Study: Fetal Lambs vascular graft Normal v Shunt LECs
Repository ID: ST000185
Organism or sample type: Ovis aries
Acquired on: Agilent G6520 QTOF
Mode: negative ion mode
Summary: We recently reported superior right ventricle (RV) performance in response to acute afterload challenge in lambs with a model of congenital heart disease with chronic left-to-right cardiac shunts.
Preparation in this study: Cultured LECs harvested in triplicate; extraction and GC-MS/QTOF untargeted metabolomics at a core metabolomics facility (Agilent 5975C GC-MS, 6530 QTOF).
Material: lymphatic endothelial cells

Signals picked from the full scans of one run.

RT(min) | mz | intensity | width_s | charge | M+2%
27.43 | 223.022 | 1.3e3 | 26 | - | -
27.43 | 439.115 | 1.2e3 | 19 | - | -
27.43 | 416.267 | 8.9e2 | 36 | - | -
27.43 | 267.148 | 8.8e2 | 24 | - | -
27.43 | 171.102 | 8.8e2 | 12 | - | -
27.43 | 138.019 | 8.2e2 | 33 | - | -
27.45 | 249.153 | 9.1e2 | 24 | - | -
27.45 | 330.984 | 8.5e2 | 40 | - | -
27.48 | 174.060 | 7.8e2 | 14 | - | -
27.50 | 243.969 | 9.1e2 | 11 | - | -
27.50 | 443.258 | 9.1e2 | 27 | - | -
27.52 | 247.053 | 7.9e2 | 10 | - | -
27.55 | 302.988 | 1.2e3 | 40 | - | -
27.55 | 116.072 | 1.1e3 | 66 | - | -
27.55 | 342.962 | 8.3e2 | 21 | - | -
27.57 | 440.856 | 1.2e3 | 13 | - | -
27.57 | 305.223 | 8.8e2 | 7 | - | -
27.57 | 319.230 | 8.6e2 | 17 | - | -
27.57 | 445.265 | 8.0e2 | 8 | - | -
27.58 | 398.860 | 1.5e3 | 53 | - | -
27.62 | 294.889 | 1.0e3 | 20 | - | -
27.62 | 338.895 | 9.5e2 | 68 | - | -
27.62 | 350.851 | 8.0e2 | 10 | - | -
27.65 | 395.865 | 1.2e3 | 43 | - | -
27.65 | 222.029 | 1.2e3 | 29 | - | -
27.65 | 1176.232 | 9.7e2 | 36 | - | -
27.65 | 181.006 | 8.9e2 | 6 | - | -
27.65 | 1161.970 | 8.1e2 | 99 | - | -
27.67 | 436.857 | 1.4e3 | 9 | - | -
27.67 | 305.218 | 1.3e3 | 13 | - | -
27.67 | 161.004 | 9.4e2 | 72 | - | -
27.67 | 1031.013 | 8.4e2 | 55 | - | -
27.67 | 264.039 | 8.2e2 | 4 | - | -
27.68 | 370.871 | 1.5e3 | 47 | - | -
27.68 | 337.899 | 9.3e2 | 11 | - | -
27.68 | 536.803 | 8.6e2 | 14 | - | -
27.68 | 174.057 | 7.9e2 | 12 | - | -
27.70 | 218.922 | 9.4e2 | 50 | - | -
27.70 | 458.831 | 8.0e2 | 12 | - | -
27.72 | 177.040 | 1.1e3 | 64 | - | -
27.72 | 297.243 | 9.2e2 | 8 | - | -
27.73 | 414.856 | 1.5e3 | 23 | - | -
27.73 | 304.985 | 1.0e3 | 37 | - | -
27.73 | 354.850 | 1.0e3 | 29 | - | -
27.73 | 253.026 | 9.7e2 | 60 | - | -
27.73 | 445.195 | 8.7e2 | 11 | - | -
27.73 | 214.911 | 8.1e2 | 10 | - | -
27.77 | 280.976 | 1.0e3 | 13 | - | -
27.77 | 882.994 | 9.8e2 | 45 | - | -
27.77 | 496.882 | 8.5e2 | 15 | - | -
27.78 | 252.900 | 1.2e3 | 14 | - | -
27.78 | 223.023 | 1.0e3 | 8 | - | -
27.78 | 416.808 | 8.0e2 | 12 | - | -
27.78 | 272.884 | 7.9e2 | 16 | - | -
27.80 | 434.874 | 1.0e3 | 45 | - | -
27.80 | 535.804 | 8.5e2 | 38 | - | -
27.80 | 274.883 | 8.1e2 | 11 | - | -
27.82 | 247.054 | 8.9e2 | 23 | - | -
27.85 | 267.151 | 9.9e2 | 15 | - | -
27.85 | 129.092 | 8.1e2 | 29 | - | -
27.87 | 208.934 | 1.6e3 | 52 | - | -
27.87 | 234.921 | 1.1e3 | 32 | - | -
27.87 | 304.988 | 9.6e2 | 13 | - | -
27.88 | 439.116 | 1.2e3 | 28 | - | -
27.88 | 291.201 | 9.3e2 | 17 | - | -
27.88 | 406.861 | 8.4e2 | 17 | - | -
27.88 | 1008.022 | 7.6e2 | 16 | - | -
27.90 | 276.947 | 1.3e3 | 28 | - | -
27.90 | 319.230 | 9.7e2 | 7 | - | -
27.90 | 498.872 | 9.3e2 | 23 | - | -
27.90 | 293.890 | 9.0e2 | 23 | - | -
27.92 | 807.990 | 1.2e3 | 130 | - | -
27.92 | 342.958 | 8.1e2 | 17 | - | -
27.93 | 380.975 | 9.7e2 | 8 | - | -
27.93 | 297.150 | 8.8e2 | 35 | - | -
27.93 | 214.916 | 8.0e2 | 17 | - | -
27.95 | 310.904 | 1.5e3 | 8 | - | -
27.95 | 264.034 | 1.2e3 | 22 | - | -
27.95 | 218.925 | 9.7e2 | 25 | - | -
27.97 | 196.884 | 9.5e2 | 8 | - | -
27.98 | 780.029 | 1.2e3 | 69 | - | -
27.98 | 473.854 | 8.7e2 | 10 | - | -
27.98 | 323.007 | 8.3e2 | 9 | - | -
27.98 | 172.830 | 8.2e2 | 82 | - | -
28.00 | 252.903 | 1.3e3 | 111 | - | -
28.00 | 201.113 | 1.1e3 | 42 | - | -
28.00 | 210.931 | 1.0e3 | 29 | - | -
28.00 | 181.005 | 8.6e2 | 10 | - | -
28.02 | 137.036 | 8.0e2 | 33 | - | -
28.03 | 266.149 | 1.4e3 | 11 | - | -
28.03 | 177.038 | 1.1e3 | 7 | - | -
28.03 | 285.045 | 9.1e2 | 8 | - | -
28.03 | 365.015 | 7.6e2 | 19 | - | -
28.05 | 397.864 | 1.6e3 | 57 | - | -
28.05 | 174.957 | 1.3e3 | 7 | - | -
28.05 | 594.777 | 7.9e2 | 17 | - | -
28.05 | 358.878 | 7.8e2 | 37 | - | -
28.07 | 192.883 | 1.4e3 | 44 | - | -
28.07 | 186.973 | 1.0e3 | 15 | - | -
28.07 | 460.902 | 7.8e2 | 18 | - | -
28.08 | 254.901 | 1.6e3 | 35 | - | -
28.08 | 208.934 | 1.5e3 | 82 | - | -
28.08 | 278.944 | 1.2e3 | 28 | - | -
28.08 | 473.844 | 1.2e3 | 44 | - | -
28.08 | 171.102 | 1.1e3 | 23 | - | -
28.08 | 243.967 | 9.9e2 | 20 | - | -
28.08 | 209.007 | 8.0e2 | 6 | - | -
28.08 | 312.170 | 7.9e2 | 11 | - | -
28.10 | 233.044 | 1.5e3 | 24 | - | -
28.10 | 256.897 | 1.3e3 | 58 | - | -
28.10 | 440.861 | 1.0e3 | 18 | - | -
28.12 | 337.898 | 1.1e3 | 63 | - | -
28.15 | 408.862 | 1.4e3 | 144 | - | -
28.15 | 216.925 | 1.3e3 | 12 | - | -
28.15 | 208.071 | 1.1e3 | 14 | - | -
28.15 | 984.999 | 1.0e3 | 50 | - | -
28.15 | 297.154 | 8.7e2 | 18 | - | -
28.17 | 439.109 | 1.1e3 | 7 | - | -
28.17 | 323.012 | 1.0e3 | 5 | - | -
28.20 | 288.908 | 8.0e2 | 21 | - | -
28.20 | 272.881 | 7.9e2 | 57 | - | -
28.20 | 358.873 | 7.6e2 | 9 | - | -
28.22 | 174.958 | 1.3e3 | 13 | - | -
28.22 | 552.816 | 7.9e2 | 33 | - | -
28.23 | 276.944 | 1.4e3 | 14 | - | -
28.23 | 233.924 | 1.1e3 | 57 | - | -
28.25 | 304.988 | 1.2e3 | 16 | - | -
28.25 | 177.041 | 1.2e3 | 47 | - | -
28.27 | 330.983 | 8.7e2 | 20 | - | -
28.27 | 350.851 | 7.6e2 | 6 | - | -
28.28 | 280.239 | 8.8e2 | 9 | - | -
28.28 | 297.151 | 8.7e2 | 20 | - | -
28.28 | 250.017 | 8.1e2 | 8 | - | -
28.30 | 476.839 | 1.4e3 | 26 | - | -
28.32 | 223.022 | 1.2e3 | 14 | - | -
28.32 | 396.217 | 9.6e2 | 66 | - | -
28.32 | 1176.235 | 9.4e2 | 106 | - | -
28.33 | 208.068 | 1.3e3 | 9 | - | -
28.33 | 293.184 | 1.2e3 | 16 | - | -
28.33 | 247.054 | 8.6e2 | 7 | - | -
28.33 | 536.806 | 7.7e2 | 45 | - | -
28.35 | 210.930 | 8.8e2 | 14 | - | -
28.35 | 176.924 | 8.3e2 | 7 | - | -
28.35 | 1016.988 | 8.1e2 | 12 | - | -
28.37 | 267.146 | 1.1e3 | 23 | - | -
28.38 | 165.016 | 1.2e3 | 23 | - | -
28.38 | 218.924 | 1.1e3 | 12 | - | -
28.38 | 243.968 | 1.1e3 | 31 | - | -
28.38 | 406.867 | 8.7e2 | 24 | - | -
28.40 | 216.923 | 1.3e3 | 21 | - | -
28.40 | 402.982 | 8.2e2 | 11 | - | -
28.42 | 691.973 | 1.2e3 | 54 | - | -
28.43 | 234.922 | 1.0e3 | 66 | - | -
28.43 | 280.235 | 9.4e2 | 16 | - | -
28.43 | 330.981 | 7.9e2 | 13 | - | -
28.45 | 475.846 | 1.4e3 | 12 | - | -
28.45 | 293.181 | 1.3e3 | 10 | - | -
28.45 | 216.926 | 1.2e3 | 14 | - | -
28.45 | 247.060 | 8.3e2 | 10 | - | -
28.47 | 208.070 | 1.5e3 | 4 | - | -
28.48 | 304.987 | 1.3e3 | 9 | - | -
28.48 | 278.941 | 1.1e3 | 6 | - | -
28.48 | 445.185 | 1.0e3 | 12 | - | -
28.48 | 370.872 | 9.8e2 | 27 | - | -
28.50 | 534.811 | 1.4e3 | 6 | - | -
28.50 | 352.852 | 1.3e3 | 19 | - | -
28.50 | 439.120 | 9.4e2 | 7 | - | -
28.50 | 280.239 | 8.4e2 | 9 | - | -
28.50 | 535.813 | 7.8e2 | 8 | - | -
28.52 | 476.841 | 1.2e3 | 10 | - | -
28.52 | 406.862 | 8.3e2 | 13 | - | -
28.53 | 196.883 | 1.1e3 | 8 | - | -
28.55 | 185.155 | 8.3e2 | 11 | - | -
28.57 | 402.977 | 1.1e3 | 29 | - | -
28.58 | 254.900 | 1.5e3 | 23 | - | -
28.58 | 438.859 | 1.3e3 | 10 | - | -
28.58 | 181.006 | 7.7e2 | 17 | - | -
28.60 | 361.007 | 9.1e2 | 19 | - | -
28.62 | 233.044 | 1.4e3 | 13 | - | -
28.62 | 223.024 | 9.8e2 | 11 | - | -
28.62 | 277.208 | 9.0e2 | 8 | - | -
28.62 | 484.942 | 7.9e2 | 6 | - | -
28.63 | 284.268 | 1.4e3 | 82 | - | -
28.63 | 434.874 | 1.0e3 | 13 | - | -
28.65 | 285.041 | 8.6e2 | 13 | - | -
28.67 | 414.854 | 1.2e3 | 5 | - | -
28.68 | 406.868 | 1.1e3 | 5 | - | -
28.68 | 243.970 | 8.3e2 | 6 | - | -
28.68 | 176.928 | 8.3e2 | 21 | - | -
28.68 | 404.984 | 7.7e2 | 5 | - | -
28.70 | 305.217 | 1.2e3 | 19 | - | -
28.70 | 319.231 | 1.1e3 | 63 | - | -
28.70 | 439.112 | 1.1e3 | 18 | - | -
28.70 | 445.189 | 9.8e2 | 11 | - | -
28.70 | 867.005 | 8.2e2 | 78 | - | -
28.70 | 468.891 | 8.0e2 | 35 | - | -
28.72 | 410.855 | 1.5e3 | 57 | - | -
28.72 | 293.185 | 1.4e3 | 22 | - | -
28.73 | 396.215 | 7.9e2 | 8 | - | -
28.75 | 196.880 | 1.3e3 | 6 | - | -
